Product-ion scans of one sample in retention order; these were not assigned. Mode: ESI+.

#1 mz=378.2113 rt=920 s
99.048 358
101.127 145
109.078 73
111.126 244
113.053 232
115.048 295
123.034 212
141.102 180
142.148 87
151.156 78
155.169 82
157.041 216
171.075 85
231.138 73
248.178 174
290.257 77
318.266 141
343.242 79
359.386 119
360.251 601
361.216 427
378.215 999

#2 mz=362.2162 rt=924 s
97.020 139
99.028 190
101.093 86
111.126 61
113.050 138
115.054 100
123.038 117
157.112 111
169.206 37
215.141 54
232.165 69
260.206 40
271.252 42
285.040 42
288.188 42
303.249 61
326.249 108
327.120 91
343.290 41
344.221 363
345.141 999
362.212 806

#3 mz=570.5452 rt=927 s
135.097 87
207.204 49
225.209 440
254.289 209
271.329 73
272.297 999
328.399 173
496.576 139
552.610 98
553.449 377

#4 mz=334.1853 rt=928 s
97.054 261
99.090 296
109.120 165
111.070 113
113.092 110
121.093 65
123.141 129
125.125 119
131.071 107
141.093 116
149.145 170
155.166 78
157.107 214
167.047 111
169.160 283
171.133 280
187.158 69
215.112 253
271.071 93
299.240 209
316.268 768
317.137 999

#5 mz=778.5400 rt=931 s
184.061 999
637.677 20
648.407 41
718.571 32
719.658 29
743.572 47
760.622 70
761.599 48

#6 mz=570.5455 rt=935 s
135.060 77
137.110 45
149.085 57
225.170 435
254.281 189
271.308 67
272.286 999
328.316 176
496.538 144
553.416 173

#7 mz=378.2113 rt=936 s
95.133 156
99.014 572
109.126 102
111.124 281
113.115 309
115.124 469
123.135 273
131.077 148
141.143 332
151.124 124
157.109 435
159.020 95
171.156 95
195.209 101
248.154 348
318.248 190
319.080 116
336.245 94
343.206 136
359.376 168
360.321 999
361.220 699

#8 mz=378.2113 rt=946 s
85.040 140
95.109 162
97.113 460
99.045 434
100.997 208
111.076 284
113.066 439
115.144 572
123.115 391
131.140 101
139.103 119
141.158 279
142.131 118
157.109 444
248.106 518
318.253 182
319.244 149
342.228 102
343.258 324
359.441 130
360.285 999
361.171 873

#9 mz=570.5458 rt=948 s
121.131 43
123.144 45
135.152 80
137.108 46
225.224 429
254.302 195
272.322 999
328.365 173
496.601 151
514.358 229
552.434 48
553.477 207

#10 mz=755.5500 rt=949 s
184.073 736
185.077 104
225.221 35
272.296 46
299.257 28
346.333 29
359.328 35
570.546 999

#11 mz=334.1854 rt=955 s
99.127 236
109.109 203
113.137 257
115.064 184
123.122 124
149.160 254
151.199 84
155.108 89
157.140 204
167.056 179
169.171 321
171.147 391
204.192 88
215.119 212
267.228 88
274.273 184
288.257 94
290.246 146
299.201 230
306.309 94
316.309 751
317.199 999

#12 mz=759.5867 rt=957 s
184.034 245
281.100 412
429.217 196
503.286 406
504.282 253
524.301 187
571.499 283
572.642 186
574.632 220
589.457 186
618.777 263
619.559 210
628.893 232
629.511 485
671.616 188
699.557 696
700.645 665
701.663 458
724.563 227
729.823 337
741.705 999
742.611 443

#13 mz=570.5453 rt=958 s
123.090 52
135.147 75
137.104 45
149.138 58
207.193 47
225.216 434
254.320 155
271.314 67
272.336 999
328.346 154
496.508 137
514.509 48

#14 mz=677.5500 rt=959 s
184.073 999
185.077 277
186.077 119

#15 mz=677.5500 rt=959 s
184.086 999
185.070 276
186.073 116
658.633 40
659.648 122

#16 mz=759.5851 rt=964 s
184.064 280
281.067 354
282.075 241
429.166 167
430.127 197
502.495 155
503.152 284
504.194 425
513.282 162
515.239 206
571.471 179
618.650 219
629.246 590
643.294 155
697.661 197
699.482 966
700.522 790
701.454 384
729.440 180
740.865 162
741.616 999
742.548 325

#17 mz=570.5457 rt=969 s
135.166 6
225.194 48
254.252 24
271.286 8
272.281 111
328.301 14
496.558 17
552.654 8
553.407 29
570.543 999

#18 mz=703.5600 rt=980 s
184.071 999
185.045 242
186.080 58
684.626 111
685.654 78

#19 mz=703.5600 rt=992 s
184.067 999
185.060 272
186.075 89
684.724 37
685.668 147

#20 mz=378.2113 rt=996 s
97.113 410
99.035 496
101.090 346
111.069 290
113.117 364
115.024 519
123.092 268
137.109 137
141.065 301
142.176 248
157.063 582
159.123 183
230.930 125
248.182 314
318.147 227
332.190 136
334.224 140
342.416 120
343.154 259
359.270 170
360.255 999
361.245 840

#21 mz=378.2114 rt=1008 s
99.094 488
101.082 304
111.084 208
113.147 443
115.151 419
123.079 380
141.126 261
142.141 91
157.093 356
171.131 106
179.093 88
195.233 112
231.176 141
248.134 325
311.216 132
318.250 230
331.306 82
336.341 99
342.241 148
343.152 196
360.134 999
361.215 776

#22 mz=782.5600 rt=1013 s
184.051 999
185.056 183
186.054 38

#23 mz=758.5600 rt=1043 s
184.073 999
185.040 238
186.032 68

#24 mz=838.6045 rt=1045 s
502.557 60
653.673 87
778.614 62
779.957 106
780.675 999
806.759 28
820.683 29

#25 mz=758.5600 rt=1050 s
184.043 999
185.026 230
186.044 64
698.527 24
699.598 27

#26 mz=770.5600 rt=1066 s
184.050 999
185.040 218
186.025 56
645.498 45
646.521 97

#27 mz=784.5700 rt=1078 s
183.996 999
185.018 170
186.023 23
724.476 99
725.564 69
784.576 30

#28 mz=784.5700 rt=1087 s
184.030 999
185.056 178
186.030 29
724.556 20
725.557 21

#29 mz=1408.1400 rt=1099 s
685.608 25
686.633 30
703.755 999
704.627 938
705.554 209
717.662 37
718.687 43
886.776 589
887.703 844
888.651 204

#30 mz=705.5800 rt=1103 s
125.000 34
184.073 999
185.077 260
186.077 100

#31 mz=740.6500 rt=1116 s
184.046 999
185.039 251
186.061 71
599.554 55
710.850 89
722.722 125
723.483 23

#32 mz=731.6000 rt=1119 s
184.063 999
185.081 263
186.066 127
682.365 70
713.734 155

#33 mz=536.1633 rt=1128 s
147.065 113
149.045 553
167.055 83
221.084 146
223.063 108
225.043 35
239.095 45
281.051 999
299.061 801
326.965 120
341.017 151
344.976 186
355.068 23
359.028 131
415.036 547
503.107 28

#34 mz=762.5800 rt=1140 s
125.000 44
184.073 999
185.077 434
186.077 448
187.081 91

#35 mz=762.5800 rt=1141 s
184.047 999
185.060 516
186.063 556
187.052 133

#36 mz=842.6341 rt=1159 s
146.981 445
184.073 776
214.775 49
341.058 48
465.060 53
473.358 47
478.869 44
481.887 61
487.908 46
570.350 56
582.594 48
623.391 60
637.519 161
659.500 999
783.499 99
784.474 43
818.269 51

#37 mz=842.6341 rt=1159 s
184.171 29
659.604 111
783.590 999
784.699 523

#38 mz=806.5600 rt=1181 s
146.982 422
184.073 38
491.253 27
601.518 244
623.500 999
747.492 562
806.566 332

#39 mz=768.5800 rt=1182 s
184.086 999
185.024 175
186.016 24
526.368 43
527.339 81

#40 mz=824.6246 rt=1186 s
109.037 20
162.955 110
164.953 77
184.073 999
185.077 184
186.078 55
198.088 103
336.116 20
341.822 22
411.793 26
418.247 20
490.396 22
652.387 20
692.109 24
733.233 27
765.463 86

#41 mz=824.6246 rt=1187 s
184.120 66
185.056 22
544.307 160
641.502 50
764.730 147
765.526 999
766.537 110
792.633 58
806.792 32

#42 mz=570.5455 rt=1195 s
123.137 46
135.088 81
137.137 50
149.156 49
225.159 430
254.259 196
271.245 90
272.297 999
328.381 155
496.543 161
552.399 55
553.461 231

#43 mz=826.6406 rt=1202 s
184.046 128
457.388 67
463.423 46
464.482 222
540.441 47
585.447 46
643.748 74
684.973 75
766.616 157
767.641 999
768.701 621
782.777 63
790.528 58
791.636 98
792.856 65
794.724 95
796.726 116
808.418 53
809.033 52
809.672 72
818.072 45
821.225 45

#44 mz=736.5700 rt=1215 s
125.000 37
184.073 999
185.077 251
186.077 104

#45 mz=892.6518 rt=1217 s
490.473 38
760.702 51
761.719 247
833.717 65
834.720 999
874.952 35

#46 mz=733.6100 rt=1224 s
184.082 999
185.092 282
186.065 115
715.694 194

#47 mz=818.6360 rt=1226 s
184.159 180
504.334 32
677.256 74
689.748 31
690.923 47
758.645 48
759.734 383
760.779 999
800.597 45

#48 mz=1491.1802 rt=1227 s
731.623 485
745.627 27
760.613 672
774.631 86
863.680 22
943.647 999

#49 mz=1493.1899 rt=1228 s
731.624 236
732.654 461
733.755 244
746.768 20
760.737 402
761.691 623
762.669 292
774.656 48
775.703 74
776.753 41
915.877 31
943.845 454
944.748 999
945.821 708

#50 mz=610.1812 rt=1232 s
147.065 31
149.045 150
167.055 24
221.084 298
225.043 21
239.095 98
266.999 99
281.051 184
285.009 232
299.061 146
326.965 22
344.976 40
355.070 999
400.984 144
415.036 106
418.995 53
489.054 22

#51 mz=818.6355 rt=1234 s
184.089 268
504.504 34
677.368 27
759.610 138
760.678 999
801.791 27

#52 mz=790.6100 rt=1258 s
125.000 36
184.073 999
185.077 403
186.077 414
187.081 85

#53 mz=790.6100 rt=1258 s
184.030 999
185.070 411
186.030 415
187.051 97
648.899 21

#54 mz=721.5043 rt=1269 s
129.878 29
148.067 36
184.073 999
185.077 141
186.077 72
202.206 29
280.299 128
281.093 31
315.803 33
514.542 32
552.070 38
596.133 33
607.379 40
647.300 42

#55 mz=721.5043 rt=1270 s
184.132 999
185.131 189
187.094 38
347.263 29
385.275 30
425.986 41
452.423 49
462.380 50
469.307 63
479.512 36
480.443 36
518.602 35
533.589 56
547.574 63
575.441 107
580.619 44
597.680 224
661.576 92
663.565 151
703.551 84
704.367 44
705.030 41

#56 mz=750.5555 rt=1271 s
125.000 21
146.982 165
184.073 999
185.077 210
186.077 77
387.287 23
604.534 38
625.512 21
626.519 51

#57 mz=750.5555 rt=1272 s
184.025 871
185.067 183
186.117 32
359.370 27
361.228 26
364.262 135
387.310 36
390.276 150
392.283 99
604.632 24
609.404 41
625.572 999
626.570 781
651.678 34
652.614 23
663.469 73
706.672 55
707.679 87
732.137 35
732.800 73

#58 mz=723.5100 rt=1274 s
184.053 208
185.021 93
186.071 137
577.441 62
582.667 56
593.471 58
598.668 194
599.669 566
603.802 85
625.596 899
635.527 40
649.307 60
663.558 357
664.639 999
665.683 51
679.579 39
680.443 42
687.681 45
704.733 52
705.624 214
706.569 143
714.611 43

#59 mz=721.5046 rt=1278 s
125.000 25
184.073 999
185.077 284
186.078 146

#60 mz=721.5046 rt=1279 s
184.073 999
185.068 294
186.126 178
283.307 29
479.529 24
480.396 40
596.678 26
597.619 42
663.536 21
703.681 47
713.173 20

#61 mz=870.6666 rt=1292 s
183.943 23
464.487 39
490.455 140
528.524 21
810.757 46
811.641 320
812.681 999
852.434 31
853.543 55

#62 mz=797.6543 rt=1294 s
184.081 999
185.082 61
186.069 25
737.589 65
738.615 48
779.764 125

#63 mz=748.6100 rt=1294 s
184.073 999
185.031 215
186.011 54

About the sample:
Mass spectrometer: LTQ Velos ETD
Study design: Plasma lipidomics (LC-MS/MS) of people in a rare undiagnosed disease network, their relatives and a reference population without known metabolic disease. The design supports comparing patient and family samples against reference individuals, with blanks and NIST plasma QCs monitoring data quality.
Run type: pooled QC
Method: LC-MS/MS lipidomics positive mode
Title: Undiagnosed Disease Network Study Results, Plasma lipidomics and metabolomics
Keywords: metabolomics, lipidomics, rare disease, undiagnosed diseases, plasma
